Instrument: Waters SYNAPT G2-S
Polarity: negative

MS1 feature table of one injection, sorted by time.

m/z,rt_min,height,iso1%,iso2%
273.076,3.88,6.7e2,-,-
285.169,3.88,5.9e2,-,-
339.016,3.88,5.0e2,-,-
103.003,3.88,4.8e2,-,-
215.071,3.88,4.4e2,-,-
467.112,3.88,3.3e2,-,-
157.013,3.88,3.3e2,-,-
239.128,3.94,1.5e3,-,-
305.100,3.94,1.2e3,-,-
229.143,3.94,1.2e3,-,-
549.117,3.94,1.1e3,-,-
197.118,3.94,1.1e3,-,-
441.174,3.94,9.8e2,-,-
261.075,3.94,6.0e2,-,-
267.122,4.02,1.4e3,-,-
201.022,4.02,1.1e3,-,-
453.137,4.02,1.1e3,-,-
289.164,4.02,1.1e3,-,-
389.216,4.02,1.0e3,-,-
499.213,4.02,9.0e2,-,-
237.112,4.02,5.9e2,-,-
443.091,4.02,5.8e2,-,-
303.085,4.02,5.3e2,-,-
195.103,4.02,2.1e2,-,-
496.188,4.02,1.9e2,-,-
541.262,4.07,1.2e3,-,-
427.154,4.07,8.1e2,-,-
291.123,4.07,4.3e2,-,-
445.107,4.07,3.1e2,-,-
205.050,4.15,1.1e3,-,-
363.015,4.15,9.7e2,-,-
373.148,4.15,9.0e2,-,-
196.098,4.15,3.6e2,-,-
339.866,4.15,2.0e2,-,-
483.189,4.21,1.5e3,-,-
179.071,4.21,1.5e3,-,-
309.132,4.21,7.7e2,-,-
163.040,4.21,5.3e2,-,-
186.929,4.21,3.9e2,-,-
445.207,4.29,9.7e2,-,-
387.074,4.29,9.0e2,-,-
491.153,4.29,5.2e2,-,-
397.858,4.29,3.7e2,-,-
470.174,4.29,3.4e2,-,-
539.246,4.35,1.5e3,23,-
345.054,4.35,1.2e3,-,-
279.085,4.35,7.5e2,-,-
421.111,4.35,7.1e2,-,-
316.120,4.35,4.4e2,-,-
111.009,4.35,3.9e2,-,-
417.173,4.35,2.2e2,-,-
283.027,4.41,1.5e3,-,-
519.148,4.41,1.5e3,-,-
431.190,4.41,1.2e3,-,-
469.208,4.41,1.0e3,-,-
443.153,4.41,9.3e2,-,-
467.194,4.41,8.7e2,-,-
318.136,4.41,8.4e2,-,-
363.182,4.41,6.9e2,-,-
477.173,4.41,5.7e2,-,-
384.112,4.41,5.7e2,-,-
384.934,4.41,3.0e2,-,-
469.170,4.49,1.3e3,-,-
235.060,4.49,8.5e2,-,-
475.119,4.49,5.3e2,-,-
549.161,4.49,5.0e2,-,-
407.134,4.49,4.3e2,-,-
445.168,4.49,3.8e2,-,-
265.144,4.49,3.5e2,-,-
287.058,4.49,3.1e2,-,-
325.038,4.54,1.4e3,-,-
453.134,4.54,8.0e2,-,-
386.152,4.54,5.3e2,-,-
199.133,4.54,4.6e2,-,-
479.190,4.54,3.3e2,-,-
194.905,4.54,3.1e2,-,-
231.066,4.54,2.4e2,-,-
389.144,4.62,1.3e3,-,-
473.109,4.62,6.5e2,-,-
320.154,4.62,4.5e2,-,-
475.113,4.68,1.4e3,-,-
443.132,4.68,1.3e3,-,-
334.132,4.68,8.0e2,-,-
351.216,4.68,8.0e2,-,-
429.177,4.68,7.3e2,-,-
497.094,4.68,7.0e2,-,-
395.095,4.76,1.4e3,-,-
425.181,4.76,9.4e2,-,-
401.142,4.76,5.0e2,-,-
273.170,4.82,1.4e3,-,-
430.214,4.82,6.6e2,-,-
429.170,4.82,6.2e2,-,-
333.204,4.82,4.5e2,-,-
341.031,4.88,1.2e3,-,-
137.061,4.88,9.8e2,-,-
313.037,4.88,7.1e2,-,-
146.961,4.88,6.9e2,-,-
496.146,4.88,2.7e2,-,-
465.844,4.88,1.8e2,-,-
475.114,4.96,1.5e3,-,-
201.113,4.96,5.3e2,-,-
405.110,4.96,5.3e2,-,-
451.158,4.96,4.8e2,-,-
435.120,4.96,2.8e2,-,-
134.061,4.96,2.5e2,-,-
146.938,5.01,1.9e2,-,-
130.966,5.09,1.5e3,-,-
101.941,5.09,1.0e3,-,-
183.103,5.09,9.0e2,-,-
137.097,5.09,8.5e2,-,-
289.885,5.09,6.1e2,-,-
423.129,5.09,6.0e2,-,-
397.859,5.09,5.5e2,-,-
254.924,5.09,4.2e2,-,-
453.140,5.09,3.9e2,-,-
310.931,5.09,3.9e2,-,-
207.067,5.09,3.3e2,-,-
369.116,5.09,3.0e2,-,-
414.218,5.09,2.9e2,-,-
420.839,5.09,2.9e2,-,-
102.957,5.09,2.4e2,-,-
371.898,5.09,2.2e2,-,-
185.119,5.15,1.5e3,-,-
447.184,5.15,7.5e2,-,-
365.887,5.15,2.4e2,-,-
219.064,5.23,8.8e2,-,-
493.167,5.23,5.2e2,-,-
521.162,5.23,4.7e2,-,-
247.097,5.23,4.1e2,-,-
304.912,5.23,4.0e2,-,-
317.880,5.23,3.1e2,-,-
165.054,5.23,2.4e2,-,-
279.123,5.29,1.1e3,-,-
429.137,5.29,6.7e2,-,-
149.060,5.29,6.5e2,-,-
329.103,5.29,6.3e2,-,-
441.175,5.29,3.4e2,-,-
375.876,5.29,3.2e2,-,-
403.158,5.34,1.5e3,-,-
413.215,5.34,1.3e3,-,-
341.031,5.34,1.2e3,-,-
497.237,5.34,1.2e3,-,-
195.913,5.34,9.2e2,-,-
239.090,5.34,8.5e2,-,-
226.017,5.34,7.9e2,-,-
316.947,5.34,7.8e2,-,-
377.085,5.34,7.2e2,-,-
452.920,5.34,4.9e2,-,-
445.171,5.34,4.6e2,-,-
321.180,5.34,4.5e2,-,-
384.933,5.34,4.4e2,-,-
295.117,5.34,4.1e2,-,-
443.862,5.34,1.5e2,-,-
242.943,5.42,8.4e2,-,-
339.016,5.42,6.9e2,-,-
378.915,5.42,5.1e2,-,-
149.908,5.42,3.2e2,-,-
285.043,5.48,1.5e3,-,-
235.926,5.48,1.3e3,-,-
310.074,5.48,1.2e3,-,-
443.187,5.48,5.3e2,-,-
167.918,5.48,2.4e2,-,-
248.960,5.56,1.2e3,-,-
180.973,5.56,1.1e3,-,-
181.085,5.56,7.3e2,-,-
151.923,5.56,6.6e2,-,-
273.042,5.56,5.3e2,-,-
499.176,5.56,3.6e2,-,-
203.069,5.56,2.7e2,-,-
143.936,5.56,2.4e2,-,-
357.055,5.62,4.0e2,-,-
352.852,5.62,2.5e2,-,-
329.871,5.62,2.3e2,-,-
254.915,5.62,2.3e2,-,-
612.270,5.70,1.5e3,-,-
383.134,5.70,1.4e3,-,-
261.076,5.70,8.9e2,-,-
243.879,5.70,5.1e2,-,-
207.931,5.70,3.4e2,-,-
367.104,5.70,3.2e2,-,-
407.095,5.75,1.5e3,-,-
453.135,5.75,6.2e2,-,-
386.152,5.75,5.0e2,-,-
383.130,5.75,3.9e2,-,-
387.193,5.75,2.8e2,-,-
353.126,5.81,1.4e3,-,-
437.143,5.81,1.3e3,-,-
429.193,5.81,1.2e3,-,-
222.082,5.81,7.6e2,-,-
499.251,5.81,2.0e2,-,-
207.066,5.89,1.2e3,-,-
423.128,5.89,7.9e2,-,-
451.156,5.89,5.7e2,-,-
391.159,5.89,4.6e2,-,-
275.091,5.89,4.5e2,-,-
237.032,5.89,3.4e2,-,-
195.066,5.89,2.7e2,-,-
409.147,5.95,1.4e3,-,-
325.036,5.95,7.7e2,-,-
343.176,5.95,5.7e2,-,-
228.009,5.95,5.5e2,-,-
435.223,6.03,1.3e3,-,-
259.154,6.03,1.3e3,-,-
461.200,6.03,1.0e3,-,-
369.064,6.03,9.3e2,-,-
287.092,6.03,4.1e2,-,-
519.149,6.03,3.9e2,-,-
251.129,6.09,1.3e3,-,-
285.133,6.09,1.0e3,-,-
493.133,6.09,9.6e2,-,-
429.135,6.09,6.7e2,-,-
348.147,6.09,5.9e2,-,-
205.087,6.09,4.6e2,-,-
671.218,6.09,4.4e2,-,-
259.095,6.09,3.4e2,-,-
425.143,6.17,1.5e3,-,-
535.181,6.17,1.4e3,-,-
297.133,6.17,1.2e3,-,-
456.168,6.17,9.6e2,-,-
537.196,6.17,8.8e2,-,-
457.170,6.17,5.9e2,-,-
447.128,6.17,4.9e2,-,-
475.216,6.23,1.4e3,42,-
505.206,6.23,1.3e3,-,-
245.079,6.23,9.7e2,-,-
399.165,6.23,9.5e2,-,-
577.224,6.23,9.5e2,-,-
293.138,6.23,8.6e2,-,-
521.164,6.23,3.5e2,-,-
531.163,6.29,1.4e3,-,-
548.305,6.29,1.3e3,-,-
423.163,6.29,8.9e2,-,-
360.146,6.29,5.5e2,-,-
471.185,6.29,5.2e2,-,-
629.350,6.37,1.5e3,-,-
405.177,6.37,1.3e3,-,-
331.118,6.37,1.2e3,-,-
640.179,6.37,1.0e3,-,-
295.155,6.37,8.5e2,-,-
229.144,6.37,6.6e2,-,-
503.248,6.42,1.3e3,-,-
351.217,6.42,1.0e3,-,-
297.171,6.42,9.6e2,-,-
276.127,6.42,8.8e2,-,-
401.179,6.42,8.4e2,-,-
489.232,6.42,4.0e2,-,-
403.195,6.51,1.4e3,-,-
257.139,6.51,1.3e3,-,-
291.120,6.51,1.1e3,-,-
377.218,6.51,8.2e2,-,-
417.175,6.51,7.6e2,-,-
359.171,6.51,6.7e2,-,-
475.197,6.51,4.3e2,-,-
463.254,6.56,1.3e3,-,-
220.097,6.56,1.3e3,-,-
497.199,6.56,1.3e3,-,-
211.134,6.56,1.1e3,-,-
255.160,6.56,1.0e3,-,-
327.217,6.56,9.5e2,-,-
485.237,6.56,9.4e2,-,-
501.231,6.56,8.9e2,-,-
157.014,6.56,8.8e2,-,-
103.004,6.56,8.0e2,-,-
459.203,6.56,6.5e2,-,-
469.166,6.56,6.4e2,-,-
376.178,6.56,6.1e2,-,-
348.183,6.56,6.1e2,-,-
473.202,6.56,6.0e2,-,-
209.118,6.56,5.9e2,-,-
237.150,6.56,4.7e2,-,-
341.195,6.56,4.6e2,-,-
317.196,6.56,4.1e2,-,-
387.238,6.65,1.4e3,-,-
303.123,6.65,1.2e3,-,-
365.124,6.65,7.4e2,-,-
584.229,6.65,7.1e2,-,-
482.180,6.65,6.1e2,-,-
435.164,6.65,5.9e2,-,-
273.076,6.65,5.2e2,-,-
503.153,6.65,4.9e2,-,-
237.111,6.70,1.6e3,-,-
313.164,6.70,1.5e3,-,-
491.225,6.70,9.7e2,-,-
159.045,6.70,8.3e2,-,-
475.257,6.70,5.4e2,-,-
162.023,6.76,1.0e3,-,-
315.180,6.76,9.2e2,-,-
515.283,6.84,1.4e3,-,-
397.168,6.84,1.1e3,-,-
519.313,6.84,1.0e3,-,-
285.170,6.84,9.9e2,-,-
257.175,6.84,8.6e2,-,-
453.247,6.84,5.9e2,-,-
281.175,6.84,5.8e2,-,-
499.252,6.84,5.2e2,-,-
333.154,6.90,1.5e3,-,-
339.180,6.90,1.3e3,-,-
535.250,6.98,1.5e3,-,-
246.070,6.98,1.1e3,-,-
401.215,6.98,8.8e2,-,-
449.216,6.98,7.7e2,-,-
329.196,6.98,7.7e2,-,-
225.068,6.98,6.7e2,-,-
390.193,6.98,5.5e2,-,-
599.203,6.98,5.4e2,-,-
313.202,6.98,4.6e2,-,-
429.247,6.98,3.9e2,-,-
441.210,7.04,1.5e3,-,-
226.145,7.04,1.4e3,-,-
495.256,7.04,7.8e2,-,-
325.200,7.04,5.9e2,-,-
427.231,7.04,4.8e2,-,-
439.230,7.04,2.6e2,-,-
241.144,7.12,1.4e3,-,-
517.299,7.12,6.6e2,-,-
543.276,7.12,5.8e2,-,-
195.139,7.12,4.3e2,-,-
343.175,7.18,1.5e3,-,-
275.126,7.18,8.5e2,-,-
419.227,7.24,1.5e3,-,-
351.162,7.24,1.1e3,-,-
369.226,7.24,8.1e2,-,-
539.282,7.24,6.7e2,-,-
239.085,7.24,6.0e2,-,-
449.129,7.24,5.5e2,-,-
355.249,7.24,5.1e2,-,-
475.290,7.24,3.8e2,-,-
151.923,7.24,2.8e2,-,-
537.264,7.24,2.1e2,-,-
299.185,7.32,8.4e2,-,-
353.232,7.32,6.6e2,-,-
469.245,7.32,6.4e2,-,-
433.243,7.32,6.3e2,-,-
347.170,7.32,5.8e2,-,-
457.242,7.32,5.3e2,-,-
481.280,7.32,4.3e2,-,-
431.263,7.32,3.5e2,-,-
255.159,7.38,1.2e3,-,-
353.199,7.38,1.1e3,-,-
445.278,7.38,1.0e3,-,-
469.279,7.38,7.0e2,-,-
467.225,7.38,6.8e2,-,-
307.152,7.38,6.6e2,-,-
239.903,7.38,5.5e2,-,-
237.148,7.38,3.0e2,-,-
457.279,7.38,2.6e2,-,-
611.378,7.46,1.3e3,-,-
359.170,7.46,1.2e3,-,-
433.277,7.46,6.6e2,-,-
197.154,7.46,4.1e2,-,-
146.961,7.46,3.3e2,-,-
242.943,7.46,3.2e2,-,-
213.013,7.46,2.6e2,-,-
445.242,7.51,1.2e3,25,-
393.190,7.51,1.2e3,-,-
269.174,7.51,1.0e3,-,-
311.186,7.51,5.1e2,-,-
100.926,7.51,3.7e2,-,-
291.159,7.51,3.6e2,-,-
455.262,7.51,3.5e2,-,-
209.119,7.51,2.9e2,-,-
337.202,7.59,5.2e2,-,-
279.158,7.59,5.0e2,-,-
593.365,7.59,3.8e2,-,-
469.239,7.59,3.6e2,-,-
277.142,7.65,9.4e2,-,-
447.258,7.65,9.4e2,-,-
211.169,7.65,6.5e2,-,-
209.154,7.65,5.5e2,-,-
465.209,7.71,1.5e3,-,-
279.613,7.71,1.4e3,34,-
381.228,7.71,9.1e2,-,-
257.174,7.71,6.5e2,-,-
600.227,7.71,3.4e2,-,-
473.272,7.79,5.1e2,-,-
395.244,7.79,1.8e2,-,-
315.252,7.84,8.6e2,-,-
281.123,7.84,6.4e2,-,-
379.213,7.84,3.5e2,-,-
309.102,7.92,2.4e2,-,-
172.992,7.92,2.1e2,-,-
411.201,7.98,1.1e3,-,-
393.170,7.98,6.1e2,-,-
225.067,7.98,3.0e2,-,-
323.188,8.06,4.0e2,-,-
361.166,8.06,4.0e2,-,-
240.910,8.06,3.6e2,-,-
174.864,8.06,2.9e2,-,-
146.923,8.12,2.3e2,-,-
113.989,8.12,1.8e2,-,-
441.251,8.17,1.0e3,-,-
327.189,8.17,4.3e2,-,-
157.932,8.17,1.5e2,-,-
340.855,8.17,1.4e2,-,-
267.143,8.25,1.9e2,-,-
266.151,8.31,4.3e2,-,-
354.828,8.31,1.9e2,-,-
411.236,8.39,5.9e2,-,-
218.852,8.39,1.3e2,-,-
179.055,8.45,1.9e2,-,-
